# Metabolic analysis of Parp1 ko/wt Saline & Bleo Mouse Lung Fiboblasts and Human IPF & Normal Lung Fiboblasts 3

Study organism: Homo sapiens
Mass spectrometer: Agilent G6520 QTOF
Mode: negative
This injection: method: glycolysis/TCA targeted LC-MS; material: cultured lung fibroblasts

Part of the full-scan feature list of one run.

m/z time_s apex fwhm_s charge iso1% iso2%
423.086 694 5.1e2 12 - - -
303.229 694 4.9e2 29 - - -
1032.004 694 4.6e2 25 - - -
223.020 695 8.7e2 23 - - -
312.908 695 8.2e2 23 - - -
253.215 695 8.0e2 10 - - -
286.913 696 8.5e2 31 - - -
235.180 696 7.3e2 32 - - -
785.979 696 6.3e2 27 - - -
935.963 696 4.8e2 10 - - -
227.199 697 8.9e2 23 - - -
199.168 697 6.0e2 41 - - -
994.034 697 5.6e2 30 - - -
269.244 697 5.1e2 29 - - -
693.975 697 4.9e2 10 - - -
195.809 697 4.7e2 20 - - -
195.029 699 6.8e2 14 - - -
325.015 699 5.9e2 7 - - -
345.010 699 5.2e2 10 - - -
305.249 699 4.8e2 13 - - -
897.020 699 4.7e2 34 - - -
989.009 699 4.6e2 13 - - -
978.983 700 7.2e2 9 - - -
381.002 700 4.6e2 13 - - -
174.992 702 7.3e2 10 - - -
249.974 702 4.7e2 11 - - -
332.913 703 5.1e2 19 - - -
968.985 703 4.8e2 7 - - -
116.073 703 4.6e2 7 - - -
312.905 704 7.6e2 9 - - -
187.098 704 5.4e2 10 - - -
1080.012 705 6.0e2 16 - - -
317.092 705 4.9e2 17 - - -
194.907 706 5.0e2 13 - - -
208.071 707 7.4e2 25 - - -
209.932 707 6.4e2 16 - - -
195.035 707 5.7e2 12 - - -
305.023 708 7.5e2 8 - - -
171.100 708 6.8e2 24 - - -
152.937 708 5.4e2 13 - - -
1063.023 708 5.1e2 28 - - -
174.955 709 7.6e2 11 - - -
253.218 709 6.6e2 18 - - -
121.033 710 1.0e3 8 - - -
387.020 710 6.7e2 29 - - -
177.038 710 5.3e2 8 - - -
92.928 711 5.6e2 47 - - -
856.980 713 8.8e2 61 - - -
263.052 713 8.7e2 15 - - -
129.091 713 7.4e2 27 - - -
250.041 713 6.2e2 23 - - -
279.231 714 5.1e2 14 - - -
227.200 715 9.2e2 13 - - -
345.088 716 8.5e2 19 - - -
116.072 717 6.2e2 37 - - -
1079.999 717 4.9e2 9 - - -
330.917 718 9.5e2 69 - - -
195.030 718 5.3e2 8 - - -
176.985 719 8.3e2 16 - - -
325.018 719 7.8e2 32 - - -
1063.010 719 5.7e2 9 - - -
316.065 719 5.4e2 6 - - -
194.904 721 5.3e2 11 - - -
181.001 721 5.2e2 7 - - -
249.976 721 4.8e2 16 - - -
171.101 723 5.9e2 6 - - -
176.987 724 7.7e2 4 - - -
223.017 724 7.5e2 9 - - -
271.157 724 5.5e2 44 - - -
241.216 725 1.0e3 25 - - -
299.002 725 8.1e2 16 - - -
939.994 727 1.0e3 6 - - -
305.022 727 8.3e2 4 - - -
253.216 727 7.4e2 27 - - -
728.991 727 7.4e2 6 - - -
897.010 727 6.8e2 15 - - -
332.911 727 6.6e2 15 - - -
1007.996 727 5.3e2 11 - - -
1046.006 727 5.2e2 17 - - -
968.994 727 5.1e2 35 - - -
1080.013 728 7.8e2 18 - - -
709.938 728 5.1e2 45 - - -
197.805 729 6.2e2 28 - - -
417.069 730 4.5e2 25 - - -
345.092 732 5.8e2 9 - - -
218.006 732 4.9e2 16 - - -
263.050 733 7.9e2 10 - - -
305.019 734 7.9e2 10 - - -
130.087 734 7.6e2 43 - - -
136.934 734 5.6e2 23 - - -
223.021 735 8.9e2 13 - - -
1176.232 735 8.8e2 4 - - -
299.007 735 7.4e2 15 - - -
199.171 735 4.7e2 7 - - -
227.199 737 8.8e2 22 - - -
1063.016 737 5.9e2 5 - - -
279.232 737 5.2e2 48 - - -
174.955 737 4.6e2 15 - - -
209.934 738 6.2e2 23 - - -
152.939 739 9.7e2 20 - - -
345.085 739 6.3e2 22 - - -
316.060 741 5.8e2 26 - - -
199.168 741 5.6e2 23 - - -
129.090 741 5.2e2 11 - - -
909.060 741 4.6e2 11 - - -
225.075 741 4.5e2 5 - - -
755.983 742 9.0e2 82 - - -
978.975 742 7.7e2 59 - - -
235.180 742 7.5e2 17 - - -
435.076 742 6.3e2 8 - - -
187.095 742 4.7e2 32 - - -
192.957 743 5.3e2 27 - - -
209.931 743 4.7e2 8 - - -
693.965 743 4.5e2 12 - - -
253.216 744 6.7e2 23 - - -
269.242 744 6.2e2 20 - - -
263.050 745 5.0e2 8 - - -
142.019 746 9.1e2 53 - - -
181.008 746 4.9e2 11 - - -
1010.024 746 4.6e2 11 - - -
241.217 748 8.0e2 6 - - -
325.017 748 5.4e2 28 - - -
121.030 749 1.0e3 51 - - -
129.090 749 6.2e2 17 - - -
136.935 749 5.2e2 17 - - -
234.922 749 5.1e2 14 - - -
195.810 751 7.3e2 19 - - -
693.970 752 6.0e2 56 - - -
199.170 752 5.1e2 9 - - -
197.808 754 7.0e2 17 - - -
173.958 755 5.4e2 9 - - -
345.091 755 4.5e2 10 - - -
417.073 756 6.9e2 11 - - -
248.041 756 6.6e2 9 - - -
299.002 757 9.7e2 32 - - -
118.970 757 4.9e2 10 - - -
197.803 758 6.5e2 4 - - -
728.994 758 5.5e2 26 - - -
194.904 759 8.3e2 9 - - -
263.052 759 6.9e2 15 - - -
241.217 760 8.6e2 58 - - -
136.889 760 7.7e2 17 - - -
227.201 762 7.5e2 34 - - -
269.243 762 4.7e2 7 - - -
223.022 763 7.2e2 21 - - -
288.906 764 8.6e2 51 - - -
223.017 764 8.0e2 20 - - -
785.976 764 5.3e2 6 - - -
116.073 764 5.2e2 14 - - -
299.006 765 8.5e2 7 - - -
856.985 765 7.7e2 14 - - -
218.005 765 5.0e2 9 - - -
142.022 767 9.1e2 10 - - -
94.924 767 5.7e2 37 - - -
982.294 771 8.9e2 10 - - -
121.029 771 8.4e2 6 - - -
345.087 772 5.2e2 9 - - -
866.005 772 4.6e2 32 - - -
142.020 773 9.3e2 48 - - -
253.218 773 5.7e2 15 - - -
92.927 774 9.7e2 86 - - -
174.954 774 5.3e2 13 - - -
187.095 774 5.3e2 14 - - -
249.978 774 5.1e2 11 - - -
305.022 775 9.7e2 19 - - -
136.935 775 5.6e2 16 - - -
996.276 777 8.0e2 12 - - -
121.033 777 6.7e2 11 - - -
195.810 777 6.3e2 54 - - -
269.244 777 5.0e2 19 - - -
785.978 778 9.9e2 11 - - -
223.019 778 9.3e2 27 - - -
235.179 778 8.1e2 39 - - -
171.101 778 6.8e2 55 - - -
263.048 778 5.6e2 11 - - -
989.013 778 5.3e2 48 - - -
387.021 778 4.9e2 28 - - -
940.010 779 5.1e2 13 - - -
1005.016 779 4.6e2 10 - - -
248.041 780 9.3e2 28 - - -
118.969 780 6.9e2 34 - - -
199.169 780 6.3e2 31 - - -
201.031 780 6.0e2 8 - - -
209.930 781 5.5e2 7 - - -
755.978 782 7.1e2 13 - - -
176.046 782 6.6e2 11 - - -
345.092 782 5.8e2 9 - - -
312.906 784 6.9e2 13 - - -
253.213 784 6.8e2 12 - - -
116.073 784 4.6e2 11 - - -
728.991 785 6.8e2 30 - - -
882.021 785 5.7e2 20 - - -
254.958 786 7.1e2 8 - - -
960.988 786 4.8e2 17 - - -
173.957 787 6.4e2 23 - - -
249.974 787 5.6e2 14 - - -
227.201 788 6.2e2 8 - - -
288.910 789 7.3e2 9 - - -
909.051 789 4.9e2 27 - - -
968.995 789 4.6e2 13 - - -
581.955 790 7.7e2 15 - - -
325.019 790 7.0e2 8 - - -
193.053 791 1.0e3 60 - - -
235.179 793 7.1e2 20 - - -
312.901 794 4.9e2 5 - - -
192.957 796 5.4e2 39 - - -
1005.968 797 8.8e2 28 - - -
253.216 797 8.4e2 11 - - -
263.052 797 7.6e2 22 - - -
709.940 797 4.6e2 49 - - -
116.070 800 5.4e2 32 - - -
227.198 801 7.1e2 15 - - -
136.936 802 6.2e2 23 - - -
299.006 802 5.8e2 9 - - -
195.807 803 7.3e2 15 - - -
248.040 803 8.3e2 13 - - -
581.960 803 7.1e2 5 - - -
171.101 803 5.1e2 5 - - -
269.241 803 5.0e2 5 - - -
968.978 803 4.8e2 10 - - -
866.000 803 4.7e2 43 - - -
227.201 804 1.0e3 11 - - -
305.019 804 7.6e2 24 - - -
136.891 805 6.2e2 47 - - -
241.216 806 9.0e2 12 - - -
316.060 806 4.8e2 5 - - -
209.932 807 6.0e2 22 - - -
129.090 807 4.7e2 23 - - -
176.043 808 8.5e2 49 - - -
345.087 808 6.0e2 26 - - -
199.166 808 4.5e2 36 - - -
581.957 810 9.8e2 7 - - -
195.031 813 5.0e2 12 - - -
249.975 814 4.6e2 17 - - -
305.024 815 7.6e2 8 - - -
1063.020 815 6.8e2 77 - - -
1080.001 815 6.2e2 7 - - -
728.998 815 4.9e2 23 - - -
868.000 815 4.8e2 11 - - -
785.974 815 4.8e2 8 - - -
984.009 817 1.1e3 11 - - -
130.086 817 9.4e2 63 - - -
882.020 817 6.5e2 52 - - -
387.023 817 5.7e2 10 - - -
253.218 818 5.4e2 7 - - -
136.933 818 4.7e2 14 - - -
197.808 820 6.7e2 8 - - -
271.153 820 4.6e2 8 - - -
174.952 821 6.4e2 9 - - -
208.070 821 5.4e2 12 - - -
171.101 821 5.2e2 13 - - -
299.007 822 8.5e2 13 - - -
1080.012 822 7.0e2 8 - - -
176.046 822 6.2e2 19 - - -
116.070 822 5.5e2 29 - - -
983.829 822 4.8e2 10 - - -
325.017 823 9.4e2 34 - - -
197.807 823 8.7e2 118 - - -
227.202 824 6.2e2 15 - - -
292.890 824 5.0e2 18 - - -
121.032 825 9.0e2 33 - - -
271.157 825 6.4e2 14 - - -
209.933 826 8.6e2 31 - - -
327.013 826 5.1e2 9 - - -
983.996 827 1.0e3 10 - - -
263.051 827 7.1e2 11 - - -
1080.003 829 6.0e2 12 - - -
173.957 829 5.9e2 37 - - -
136.936 829 5.6e2 16 - - -
785.977 830 1.0e3 8 - - -
856.979 830 9.7e2 66 - - -
1005.966 830 8.3e2 13 - - -
195.811 830 5.6e2 13 - - -
909.050 830 5.2e2 28 - - -
118.969 830 4.9e2 9 - - -
387.022 831 8.6e2 5 - - -
470.259 831 6.0e2 8 - - -
235.182 831 4.7e2 13 - - -
142.019 832 9.0e2 15 - - -
887.988 832 4.7e2 6 - - -
194.905 833 8.1e2 20 - - -
279.232 833 4.9e2 38 - - -
312.908 834 7.0e2 40 - - -
233.923 834 7.0e2 39 - - -
270.940 834 5.0e2 10 - - -
299.004 835 7.2e2 48 - - -
234.925 836 6.7e2 10 - - -
171.100 836 5.0e2 19 - - -
208.070 836 4.9e2 11 - - -
211.934 836 4.6e2 14 - - -
339.030 838 5.0e2 18 - - -
187.095 838 4.8e2 12 - - -
325.020 839 9.3e2 7 - - -
136.892 839 8.2e2 34 - - -
263.053 840 6.6e2 9 - - -
305.026 842 6.4e2 7 - - -
241.216 843 8.1e2 56 - - -
92.928 843 5.4e2 19 - - -
235.180 844 5.9e2 15 - - -
227.201 845 7.3e2 12 - - -
161.840 845 6.1e2 28 - - -
218.002 845 4.9e2 9 - - -
192.956 845 4.9e2 18 - - -
176.043 846 7.9e2 29 - - -
332.915 846 5.7e2 9 - - -
940.002 846 4.8e2 27 - - -
785.974 847 7.9e2 11 - - -
728.992 847 6.3e2 29 - - -
709.941 847 5.2e2 43 - - -
250.980 848 7.3e2 47 - - -
195.808 848 6.9e2 24 - - -
269.246 848 6.2e2 24 - - -
195.033 848 4.9e2 19 - - -
193.051 849 7.9e2 19 - - -
314.905 849 5.4e2 23 - - -
136.887 850 5.0e2 5 - - -
330.918 851 8.5e2 77 - - -
489.276 852 4.7e2 10 - - -
194.906 853 7.3e2 21 - - -
276.047 853 5.1e2 45 - - -
316.059 853 4.9e2 24 - - -
176.983 854 7.7e2 24 - - -
136.891 855 5.9e2 24 - - -
160.840 855 5.1e2 25 - - -
312.908 856 8.8e2 34 - - -
1007.991 856 5.4e2 30 - - -
909.053 856 5.2e2 12 - - -
129.089 857 5.3e2 14 - - -
195.030 857 5.2e2 14 - - -
209.936 858 6.9e2 6 - - -
316.064 858 4.9e2 16 - - -
339.033 859 6.3e2 12 - - -
159.844 859 5.3e2 13 - - -
364.890 862 4.7e2 12 - - -
312.905 863 7.4e2 11 - - -
999.018 863 4.6e2 31 - - -
233.925 864 9.3e2 19 - - -
345.088 864 7.2e2 20 - - -
253.214 864 5.4e2 8 - - -
257.926 865 4.9e2 12 - - -
285.101 866 9.3e2 6 - - -
336.899 866 5.1e2 7 - - -
193.055 867 5.8e2 10 - - -
287.912 868 6.4e2 21 - - -
195.808 868 5.7e2 18 - - -
209.934 869 8.4e2 37 - - -
909.049 869 5.9e2 8 - - -
292.890 869 5.7e2 8 - - -
884.005 869 5.3e2 5 - - -
939.997 869 4.8e2 12 - - -
248.043 870 9.7e2 21 - - -
299.003 870 6.5e2 10 - - -
223.018 870 6.3e2 18 - - -
174.988 872 7.5e2 29 - - -
470.254 872 7.3e2 46 - - -
235.178 872 6.6e2 10 - - -
1007.985 872 5.0e2 15 - - -
162.839 872 4.7e2 30 - - -
173.956 873 6.2e2 57 - - -
212.930 873 5.7e2 26 - - -
279.230 873 5.1e2 15 - - -
292.888 874 5.8e2 7 - - -
263.052 875 6.0e2 11 - - -
269.245 875 5.4e2 21 - - -
211.928 875 5.1e2 23 - - -
285.099 878 8.1e2 35 - - -
364.887 878 6.8e2 29 - - -
271.156 878 4.7e2 7 - - -
116.970 879 9.0e2 30 - - -
330.921 879 5.7e2 8 - - -
171.102 880 6.8e2 16 - - -
161.839 880 6.3e2 34 - - -
212.928 882 6.5e2 9 - - -
199.168 882 6.3e2 38 - - -
299.005 882 5.5e2 18 - - -
693.970 883 8.2e2 34 - - -
1063.019 883 8.0e2 69 - - -
223.020 883 7.9e2 3 - - -
882.019 883 7.4e2 31 - - -
253.217 883 7.3e2 19 - - -
728.997 883 6.6e2 29 - - -
887.990 883 6.4e2 7 - - -
897.019 883 5.9e2 10 - - -
707.999 883 4.6e2 7 - - -
235.178 884 8.7e2 6 - - -
227.201 884 7.2e2 23 - - -
176.984 885 4.5e2 7 - - -
709.940 886 5.1e2 29 - - -
867.999 888 4.6e2 12 - - -
195.810 889 8.6e2 12 - - -
292.890 889 7.7e2 16 - - -
312.908 889 7.5e2 11 - - -
470.254 889 6.8e2 16 - - -
316.061 889 4.8e2 17 - - -
720.056 890 9.8e2 14 - - -
250.979 891 7.1e2 6 - - -
576.029 891 6.5e2 14 - - -
146.043 891 6.0e2 17 - - -
470.259 891 5.1e2 12 - - -
364.883 892 9.7e2 12 - - -
